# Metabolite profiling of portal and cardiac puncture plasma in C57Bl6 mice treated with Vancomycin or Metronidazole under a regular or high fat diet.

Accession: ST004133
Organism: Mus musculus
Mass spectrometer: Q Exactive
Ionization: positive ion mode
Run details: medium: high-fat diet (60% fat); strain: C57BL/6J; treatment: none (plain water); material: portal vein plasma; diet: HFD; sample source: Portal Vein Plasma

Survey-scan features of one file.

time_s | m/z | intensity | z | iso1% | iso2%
108 | 131.533 | 4.9e5 | - | - | -
108 | 195.137 | 3.5e5 | - | - | -
108 | 427.229 | 3.5e5 | - | - | -
108 | 520.506 | 3.2e5 | - | - | -
108 | 316.209 | 2.8e5 | - | - | -
108 | 272.148 | 2.3e5 | - | - | -
108 | 341.230 | 8.6e5 | - | - | -
108 | 373.219 | 8.0e5 | - | - | -
108 | 390.245 | 6.5e5 | - | - | -
108 | 481.238 | 4.5e5 | - | - | -
108 | 427.191 | 4.0e5 | - | - | -
108 | 523.285 | 3.9e5 | - | - | -
109 | 387.199 | 2.0e6 | - | - | -
109 | 299.183 | 2.0e6 | - | - | -
109 | 225.147 | 1.2e6 | - | - | -
109 | 283.151 | 6.9e5 | - | - | -
109 | 311.182 | 6.7e5 | - | - | -
109 | 359.204 | 5.9e5 | - | - | -
109 | 308.292 | 4.9e5 | - | - | -
109 | 262.199 | 4.5e5 | - | - | -
109 | 391.230 | 4.4e5 | - | - | -
109 | 219.100 | 4.0e5 | - | - | -
109 | 181.121 | 3.8e5 | - | - | -
109 | 345.224 | 3.8e5 | - | - | -
109 | 438.194 | 3.2e5 | - | - | -
109 | 370.105 | 3.1e5 | - | - | -
109 | 213.018 | 2.1e5 | - | - | -
109 | 401.214 | 3.0e6 | 1 | 18 | -
109 | 135.080 | 2.4e6 | - | - | -
109 | 223.131 | 1.6e6 | - | - | -
109 | 260.184 | 1.3e6 | - | - | -
109 | 462.266 | 1.3e6 | 1 | 36 | -
109 | 254.137 | 1.2e6 | - | - | -
109 | 227.163 | 1.1e6 | - | - | -
109 | 522.324 | 1.0e6 | 1 | 28 | -
109 | 536.340 | 9.0e5 | - | - | -
109 | 359.240 | 6.3e5 | - | - | -
109 | 487.287 | 5.8e5 | - | - | -
109 | 295.115 | 5.8e5 | - | - | -
109 | 111.020 | 4.1e5 | - | - | -
